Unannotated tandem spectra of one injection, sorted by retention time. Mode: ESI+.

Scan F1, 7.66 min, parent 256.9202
# Ion m/z, Rel. Int.
88.073, 0.38
116.952, 0.24
119.051, 0.37
134.982, 0.28
179.110, 0.25
210.902, 0.27
215.888, 0.31
233.901, 1.00
255.234, 0.17

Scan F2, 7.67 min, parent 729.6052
# Ion m/z, Rel. Int.
184.074, 1.00
185.077, 0.05

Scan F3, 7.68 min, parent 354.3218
# Ion m/z, Rel. Int.
77.004, 0.21
95.026, 0.08
119.966, 0.14
123.043, 0.17
139.068, 0.22
139.095, 0.12
160.069, 0.20
169.162, 0.21
181.193, 0.13
184.075, 0.40
222.056, 0.21
231.215, 0.29
256.916, 0.19
264.270, 0.18
284.296, 0.17
313.292, 0.20
315.293, 0.14
319.297, 0.15
331.303, 0.89
332.309, 0.22
333.288, 0.16
333.324, 0.16
333.747, 0.04
336.317, 0.14
343.796, 0.31
349.321, 0.26
354.320, 1.00

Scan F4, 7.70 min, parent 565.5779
# Ion m/z, Rel. Int.
95.053, 0.08
124.997, 0.06
160.141, 0.09
186.068, 0.07
221.156, 0.07
222.089, 0.04
282.281, 0.75
283.280, 0.20
285.138, 0.05
299.305, 0.22
300.308, 0.14
309.323, 0.16
310.309, 0.62
311.315, 0.32
313.289, 0.06
327.328, 0.10
365.719, 0.06
374.763, 0.05
393.262, 0.06
405.354, 0.04
413.223, 0.07
436.260, 0.05
440.770, 0.05
478.327, 0.06
503.401, 0.06
563.417, 0.06
565.572, 1.00

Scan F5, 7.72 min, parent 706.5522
# Ion m/z, Rel. Int.
184.074, 1.00
185.075, 0.07
703.568, 0.07
704.569, 0.06

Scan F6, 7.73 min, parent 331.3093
# Ion m/z, Rel. Int.
125.137, 0.15
146.102, 0.12
191.177, 0.12
214.867, 0.09
241.188, 0.22
251.280, 0.16
295.286, 0.10
296.119, 0.13
308.892, 0.07
311.289, 0.12
313.282, 0.09
331.305, 1.00

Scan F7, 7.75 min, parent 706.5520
# Ion m/z, Rel. Int.
184.073, 1.00
186.094, 0.05
703.558, 0.07
703.595, 0.05
704.580, 0.07

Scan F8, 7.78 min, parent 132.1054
# Ion m/z, Rel. Int.
86.097, 1.00
90.038, 0.16
111.026, 0.23

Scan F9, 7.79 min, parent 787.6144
# Ion m/z, Rel. Int.
184.078, 1.00
185.077, 0.10
784.604, 0.22
785.593, 0.15
787.618, 0.09

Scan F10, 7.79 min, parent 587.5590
# Ion m/z, Rel. Int.
184.070, 0.73
238.121, 1.00
343.161, 0.74
359.383, 0.19
369.345, 0.69
377.731, 0.70
383.344, 0.20
461.660, 0.88
478.338, 0.69
479.345, 0.53
495.083, 0.48
499.823, 0.44
549.797, 0.47
553.608, 0.54
566.048, 0.64
586.059, 0.58

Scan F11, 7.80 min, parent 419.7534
# Ion m/z, Rel. Int.
140.988, 0.61
167.022, 0.69
171.010, 0.69
175.018, 0.53
195.126, 0.68
214.022, 1.00
217.987, 0.62
219.881, 0.48
231.033, 0.61
239.989, 0.72
242.847, 0.49
263.044, 0.58
299.870, 0.56
358.172, 0.62
364.157, 0.31
365.180, 0.56
367.808, 0.17
373.201, 0.75
374.655, 0.20
396.143, 0.51
404.776, 0.73
418.180, 0.98

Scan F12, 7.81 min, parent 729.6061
# Ion m/z, Rel. Int.
184.075, 1.00
185.073, 0.07

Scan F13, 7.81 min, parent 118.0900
# Ion m/z, Rel. Int.
118.085, 1.00

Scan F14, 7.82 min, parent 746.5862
# Ion m/z, Rel. Int.
184.074, 1.00
185.074, 0.06
291.083, 0.05
603.552, 0.04
744.555, 0.10
744.614, 0.04

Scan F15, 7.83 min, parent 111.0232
# Ion m/z, Rel. Int.
92.950, 0.35
96.020, 0.45
98.960, 0.28
99.877, 0.10
101.014, 0.35
106.015, 1.00

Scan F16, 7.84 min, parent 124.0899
# Ion m/z, Rel. Int.
105.950, 0.11
124.088, 1.00

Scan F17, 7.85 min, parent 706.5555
# Ion m/z, Rel. Int.
147.117, 0.04
184.074, 1.00
185.079, 0.08
704.568, 0.06
706.548, 0.26

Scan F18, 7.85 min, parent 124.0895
# Ion m/z, Rel. Int.
83.063, 0.02
124.087, 1.00

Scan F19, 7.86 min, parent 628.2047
# Ion m/z, Rel. Int.
123.010, 0.06
159.995, 0.06
223.060, 0.45
224.060, 0.07
225.047, 0.29
226.046, 0.10
241.071, 0.06
250.964, 0.06
265.023, 0.09
267.000, 0.12
281.061, 0.12
282.052, 0.05
285.016, 0.26
286.020, 0.11
297.082, 0.11
299.064, 0.78
299.259, 0.05
317.090, 0.05
341.038, 0.08
355.071, 0.57
356.071, 0.18
357.065, 0.29
359.025, 0.20
361.018, 0.10
371.106, 1.00
372.107, 0.55
373.092, 0.17
374.072, 0.09
383.347, 0.08
429.093, 0.10
432.747, 0.05
445.126, 0.25
446.110, 0.19
447.147, 0.07
478.335, 0.06
506.354, 0.06

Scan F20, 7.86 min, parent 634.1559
# Ion m/z, Rel. Int.
123.122, 0.06
125.060, 0.07
169.054, 0.05
225.039, 0.06
225.055, 0.05
227.030, 0.08
249.075, 0.05
272.968, 0.09
298.077, 0.05
300.056, 0.05
301.067, 0.04
341.029, 0.08
350.749, 0.08
355.073, 0.07
357.061, 0.07
358.062, 0.11
359.064, 0.05
360.035, 0.08
361.026, 0.07
362.019, 0.05
367.724, 0.09
369.066, 0.04
372.117, 0.06
373.104, 0.13
375.108, 0.15
416.818, 0.04
431.085, 0.08
449.074, 0.06
451.124, 0.04
456.117, 0.05
497.528, 0.07
532.492, 0.06
629.397, 0.04
631.409, 0.04
631.533, 0.04
634.151, 1.00

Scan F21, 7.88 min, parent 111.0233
# Ion m/z, Rel. Int.
88.005, 1.00
97.011, 0.41
98.011, 0.66
100.955, 0.44
108.950, 0.47
109.017, 0.53
111.022, 0.90

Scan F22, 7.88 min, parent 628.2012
# Ion m/z, Rel. Int.
194.868, 0.22
223.069, 0.79
225.038, 0.18
236.912, 0.15
248.990, 0.21
250.967, 0.24
266.997, 0.11
285.016, 0.42
299.058, 0.23
299.307, 0.20
301.059, 0.22
323.312, 0.19
330.885, 0.13
338.945, 0.17
341.027, 0.24
355.069, 0.80
356.070, 0.70
358.062, 0.14
359.026, 0.15
361.034, 0.21
363.169, 0.09
371.099, 1.00
372.106, 0.76
373.104, 0.22
374.111, 0.21
383.334, 0.18
383.349, 0.18
419.204, 0.18
438.826, 0.18
443.234, 0.12
445.116, 0.54
446.124, 0.29
467.784, 0.09
471.543, 0.13
593.130, 0.15
594.166, 0.16

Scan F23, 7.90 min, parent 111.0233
# Ion m/z, Rel. Int.
101.906, 0.11
106.019, 0.58
109.019, 1.00

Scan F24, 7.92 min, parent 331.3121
# Ion m/z, Rel. Int.
258.856, 0.83
265.886, 0.84
271.989, 0.78
282.912, 0.28
285.806, 0.77
291.938, 0.97
313.308, 1.00
329.167, 0.91

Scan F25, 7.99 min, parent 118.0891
# Ion m/z, Rel. Int.
117.092, 0.13
117.962, 0.15
118.090, 1.00
118.449, 0.05

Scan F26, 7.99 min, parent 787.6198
# Ion m/z, Rel. Int.
184.074, 1.00
185.080, 0.08
784.585, 0.21
785.577, 0.11

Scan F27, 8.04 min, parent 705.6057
# Ion m/z, Rel. Int.
184.076, 1.00
185.073, 0.05
369.349, 0.06
703.575, 0.11

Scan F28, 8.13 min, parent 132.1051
# Ion m/z, Rel. Int.
86.100, 0.58
108.517, 0.24
115.969, 0.19
132.102, 1.00

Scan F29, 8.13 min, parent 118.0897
# Ion m/z, Rel. Int.
117.994, 0.29
118.090, 1.00

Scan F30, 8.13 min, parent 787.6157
# Ion m/z, Rel. Int.
184.073, 1.00
185.077, 0.09
186.078, 0.04
784.580, 0.19
785.578, 0.14
787.611, 0.16

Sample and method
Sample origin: Homo sapiens
MS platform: maXis
Study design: Cultures of human cells and their media were analysed by LC-MS on a maXis instrument.
Preparation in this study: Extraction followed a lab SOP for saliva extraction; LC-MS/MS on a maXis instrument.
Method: maXis
Material: cell culture
Project: Human cell cultures
MassIVE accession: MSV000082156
